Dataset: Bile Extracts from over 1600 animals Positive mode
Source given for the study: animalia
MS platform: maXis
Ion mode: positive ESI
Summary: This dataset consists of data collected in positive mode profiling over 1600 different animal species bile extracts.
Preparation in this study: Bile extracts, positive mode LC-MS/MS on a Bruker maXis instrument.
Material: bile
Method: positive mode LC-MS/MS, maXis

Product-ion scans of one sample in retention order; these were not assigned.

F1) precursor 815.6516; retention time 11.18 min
m/e,Rel. Int.
815.6455,100
447.3051,56
813.6302,25
445.2906,22
369.2375,13
265.1741,13
448.3036,11
633.5196,11
387.2536,6
446.2948,6
223.1300,5
429.2970,5
634.5350,4
270.9798,4
205.1145,4
449.3180,3
200.9542,3
355.2262,3
634.4362,3
266.1811,3
226.9510,2
158.9662,2
370.2405,2
591.4767,2
135.0006,2
635.5442,2
369.3457,2
430.3003,2
635.5075,1
769.5907,1
388.2529,1
204.1101,1
267.1792,1
385.2357,1
200.9292,1

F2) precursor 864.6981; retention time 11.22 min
m/e,Rel. Int.
196.1699,100
226.9482,27
158.9640,14
198.1844,14
224.2022,11
196.1121,10
369.3449,8
706.5887,8
129.0807,6
109.1002,6
362.9283,6
158.9969,6
136.1250,5
391.9308,5
256.9214,5
168.1010,5
726.4852,5
358.1107,5
190.1754,5
229.2032,5
799.6841,5
321.8436,4
146.9525,4
226.9936,4

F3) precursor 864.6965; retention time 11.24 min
m/e,Rel. Int.
196.1719,100
864.6923,59
226.9566,31
197.1700,14
198.1825,13
224.2086,10
706.6244,8
678.5833,8
128.0708,8
362.9050,7
680.5854,7
196.1223,7
862.6367,7
270.9906,7
175.1564,6
678.5133,6
158.9633,6
797.6466,6
113.0978,6
294.2160,6
726.4894,5
168.1400,5
507.3203,5
147.1207,5
490.1156,5
235.1034,5

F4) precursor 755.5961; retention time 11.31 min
m/e,Rel. Int.
387.2498,100
755.5922,57
388.2524,21
389.2586,5
387.1626,4
371.2507,4
739.5891,2

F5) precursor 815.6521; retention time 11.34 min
m/e,Rel. Int.
815.6490,100
447.3058,65
265.1761,22
633.5233,22
448.3083,16
634.5243,10
205.1197,9
813.6333,7
445.2907,6
223.1311,5
266.1771,4
591.4709,3
635.5326,3
369.2383,2
446.2949,2
267.1894,2
447.1826,2
387.2475,2
449.3097,2
813.5503,2

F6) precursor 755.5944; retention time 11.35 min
m/e,Rel. Int.
387.2491,100
755.5958,57
388.2528,26
371.2489,6
389.2605,5

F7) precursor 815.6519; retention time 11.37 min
m/e,Rel. Int.
815.6528,100
447.3070,63
265.1773,26
633.5216,21
448.3116,17
634.5208,10
813.6293,8
205.1194,7
445.2892,6
266.1819,5
635.5338,3
223.1325,3
446.2946,3
591.4715,2
449.3097,2
387.2419,2
369.2422,2
267.1918,2
687.5336,1
319.1831,1
592.4846,1

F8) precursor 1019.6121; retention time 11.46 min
m/e,Rel. Int.
226.9532,100
815.6465,53
158.9624,36
816.6597,23
270.9778,18
294.9192,16
336.9229,13
406.9546,13
404.9140,13
953.7408,13
472.8943,9
134.9989,9
228.9560,8
515.8633,8
608.8440,8
816.5104,7
474.9153,7
954.7302,7
362.9324,7
473.9603,7
159.9671,7
162.0464,6
271.9925,6
882.4571,6
200.9575,5

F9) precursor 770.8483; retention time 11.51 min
m/e,Rel. Int.
226.9520,100
362.9221,11
158.9689,11
430.9111,8
294.9379,7
371.2574,5
363.9223,3
227.9384,2
405.2485,2

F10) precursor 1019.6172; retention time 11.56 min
m/e,Rel. Int.
226.9503,100
158.9650,40
815.6486,29
816.6844,14
270.9640,14
226.9083,13
474.9441,12
200.9558,12
540.8797,12
336.9126,11
404.9049,11
953.7462,10
633.5046,10
294.9252,10
542.9164,9
817.6046,9
175.0346,8
477.8892,7
816.6456,7
448.3162,7
370.1960,6
472.8861,6
228.9544,6
818.6837,6
430.7757,6
556.8888,6
405.2973,6
815.5608,6
246.0401,5
369.3683,5
564.9174,5
816.5820,5
954.7866,5
448.9428,5
815.4847,5

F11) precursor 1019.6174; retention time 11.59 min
m/e,Rel. Int.
226.9526,100
158.9633,34
815.6660,28
336.9255,21
816.6312,16
270.9733,13
815.6031,13
430.9077,11
406.9494,9
227.9560,9
362.9290,8
953.7626,7
687.5465,6
200.9467,6
474.9320,5
644.5688,5
244.9521,5
670.6192,5
474.8931,5

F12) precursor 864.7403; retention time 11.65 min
m/e,Rel. Int.
196.1690,100
864.7413,17
197.1722,14
678.5844,13
369.3441,9
679.5807,6
224.2059,5
198.1786,5
706.6054,5
679.5403,4
226.9485,4
362.9073,3
224.1611,3
158.9619,3
229.2023,2
225.2070,2
369.3078,2
198.1357,2

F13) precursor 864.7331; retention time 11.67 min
m/e,Rel. Int.
196.1708,100
864.7419,21
197.1735,17
678.5740,11
369.3496,9
226.9494,8
679.5854,7
224.2015,7
706.6188,7
161.1354,5
198.1661,4
680.6185,3
679.5380,3
362.9348,3
707.6013,3
147.1149,3
225.1922,2
163.1375,2
199.1658,2
310.2402,2
154.0905,2

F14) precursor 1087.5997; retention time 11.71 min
m/e,Rel. Int.
226.9505,100
815.6440,52
816.6630,29
294.9415,24
158.9657,23
430.9032,16
474.9441,15
336.9214,13
472.9069,11
270.9674,10
540.8996,10
362.9202,10
815.5436,8
270.9496,7
135.0010,7
817.6314,7
610.8959,6
277.0770,6
815.3904,6
311.9297,5
475.9388,5
480.8836,5

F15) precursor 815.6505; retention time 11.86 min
m/e,Rel. Int.
815.6512,100
447.3064,58
319.1868,33
687.5314,31
686.5240,21
318.1789,13
448.3079,11
688.5316,11
265.1783,7
320.1883,7
633.5267,5
813.6195,5
147.0411,4
689.5322,4
445.2899,3
449.3139,3
270.9753,2
634.5134,2
319.1125,2
813.5659,2
687.3731,1
686.4021,1
226.9555,1
259.1651,1

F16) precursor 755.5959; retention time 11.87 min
m/e,Rel. Int.
387.2474,100
755.5945,60
388.2545,19
389.2630,16
371.2619,10
388.2039,6
226.9464,4
387.1411,4
385.2437,3
753.5647,3
369.3336,3
739.6188,3
740.5952,2
739.5714,2
371.2090,2
372.2560,2

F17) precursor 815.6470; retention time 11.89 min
m/e,Rel. Int.
815.6492,100
447.3052,56
687.5258,34
319.1845,34
686.5221,21
688.5314,16
448.3073,14
318.1753,13
320.1893,7
265.1714,6
813.6285,5
633.5159,5
147.0410,4
445.2861,4
689.5294,3
270.9754,3
200.9503,2
449.2997,2
226.9531,2
447.1975,2
195.1371,2
688.4427,1
267.1926,1
634.5206,1

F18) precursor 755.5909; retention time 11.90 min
m/e,Rel. Int.
387.2480,100
755.5900,61
371.2542,22
388.2490,16
389.2480,11
385.2371,9
390.2596,6
226.9525,6
739.5965,5
372.2483,5
119.0806,3
388.1605,3
369.3541,3
688.6245,3
387.1653,3
158.9648,3
176.0652,3
227.9583,2
740.5535,2
387.1279,2
753.8979,2

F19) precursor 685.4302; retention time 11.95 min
m/e,Rel. Int.
319.1841,100
685.4317,80
320.1883,18
226.9391,10
320.1419,5
153.0910,5
369.3582,4
296.9791,4
243.9353,4
682.5476,4
377.1721,4
349.1766,4
460.8562,4
190.9281,4

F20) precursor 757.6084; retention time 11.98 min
m/e,Rel. Int.
387.2495,100
371.2531,62
755.5858,55
757.6107,52
388.2521,28
389.2612,21
739.6025,19
372.2532,16
755.5151,15
740.6081,13
226.9590,7
388.2057,7
755.4631,6
755.3456,4
391.2556,4
688.5972,4
391.2233,4
200.9598,4
371.1671,4
387.1193,4
385.2304,3
161.1273,3
741.5948,3
123.1104,3
317.1723,3
216.9224,3
270.9431,3
134.9979,3
388.0331,2
390.2825,2
688.5425,2
740.4833,2
390.2115,2
450.9491,2
755.4046,2
281.0055,2

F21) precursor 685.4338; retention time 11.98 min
m/e,Rel. Int.
319.1879,100
685.4368,79
320.1873,31
158.9658,12
226.9532,12
319.1430,8
318.1568,6
200.9558,6
319.1039,5
261.2708,5

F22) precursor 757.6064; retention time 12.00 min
m/e,Rel. Int.
387.2498,100
757.6069,83
371.2552,64
755.5858,53
739.6058,24
389.2694,17
388.2451,14
372.2484,14
740.6030,8
739.5378,7
226.9545,7
216.9221,6
200.9553,5
755.4234,5
239.1246,4
373.2646,4
387.1562,4
390.2669,4
741.6234,3
373.2384,3
389.1860,3
388.3193,3
416.9568,3
418.9112,3
161.1332,3
391.2707,3
123.1006,2
280.9986,2
371.1333,2
386.2339,2
741.4072,2
390.2221,2
317.1700,2
175.1479,2
287.2743,2
685.4941,2

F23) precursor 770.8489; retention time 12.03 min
m/e,Rel. Int.
226.9511,100
158.9639,11
362.9193,11
294.9361,10
343.2213,9
430.9129,7
335.2120,6
403.2791,5
703.5560,4
343.1731,3
344.2254,3
227.9563,2
711.5560,2
371.2460,2

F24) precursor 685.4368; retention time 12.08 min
m/e,Rel. Int.
685.4300,100
319.1844,45
226.9451,23
280.9969,8
243.9416,6
320.1677,6

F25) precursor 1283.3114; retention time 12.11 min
m/e,Rel. Int.
1283.3173,100
1281.3082,67
226.9532,57
430.9218,14
362.9355,13
498.8998,11
608.8586,7
566.9019,7
270.9826,7
216.9189,7
770.8494,6
420.8714,6
429.0638,6
738.7109,6
838.8362,6
877.7049,6
294.9345,6
336.9261,6
472.9099,6
227.9463,5
609.9039,5
676.8670,5
1281.0419,5
294.9109,5
534.8444,5
599.8859,5

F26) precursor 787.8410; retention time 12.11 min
m/e,Rel. Int.
226.9503,100
184.0726,40
243.9397,20
158.9601,12
379.9264,10
447.8618,9
200.9559,8
294.9120,6
447.8985,6
244.9852,5
717.5258,5
310.9229,5
718.5203,5
175.9534,4
430.9093,4
177.0699,4
420.8922,4
228.9565,4
243.8946,4
362.9275,4
285.0081,4
384.0783,4

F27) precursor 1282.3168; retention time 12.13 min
m/e,Rel. Int.
1282.3195,100
226.9512,44
430.9145,16
362.9302,12
158.9664,11
600.8835,7
583.8792,7
430.8718,6
634.8767,6
1124.8274,6
227.9538,6
294.9339,6
736.8383,5
1184.3693,5
666.8517,5
807.6050,5
362.9006,5
515.8913,5
735.8639,5
906.8243,4
599.8560,4
651.8298,4
359.0254,4
702.8821,4
566.8848,4
758.5834,4
753.7096,4
702.8166,4
816.6655,4
478.8391,4
651.8745,4
804.8359,4
878.7276,4

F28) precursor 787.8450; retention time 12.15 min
m/e,Rel. Int.
226.9539,100
184.0740,84
158.9642,41
243.9366,35
200.9549,16
310.9299,16
311.9318,10
446.9163,9
336.9188,9
378.9207,9
242.9332,8
294.9315,7
362.9236,7
430.8932,7
184.0200,7
447.8835,6
395.8787,6
216.9264,6
244.9870,6
185.0752,6
447.9106,6
349.2029,5
313.0421,5
174.9451,5
379.9035,4
219.2076,4
268.9352,4

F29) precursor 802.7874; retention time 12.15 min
m/e,Rel. Int.
226.9505,100
158.9669,20
184.0754,16
270.9832,11
243.9413,11
200.9554,10
294.9353,10
174.9510,7
362.9298,6
107.9685,5
362.8848,5
239.1236,5
430.9073,5
735.5168,5
404.9257,5
717.2133,4
134.9979,4
143.0086,4
201.9516,4
370.3535,4
259.9284,4
336.9208,4
546.2829,4

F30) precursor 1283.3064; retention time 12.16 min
m/e,Rel. Int.
1283.3123,100
1281.3120,77
226.9545,31
1281.1290,6
807.6395,6
243.9401,6
362.9248,5
200.9521,4
158.9726,4
404.9282,4
294.9276,4
566.9011,4
1281.4761,4
430.9213,4
301.0659,3
352.8676,3
736.8251,3
566.8605,3
640.8251,3
668.8274,3
582.8236,3
608.8695,3
498.9030,3
267.9933,3
216.9203,3
669.7188,3
719.8765,3
516.9462,2
804.8272,2
1011.7617,2
1281.8057,2
758.8634,2
209.0582,2
749.5474,2
1041.2201,2
948.8240,2
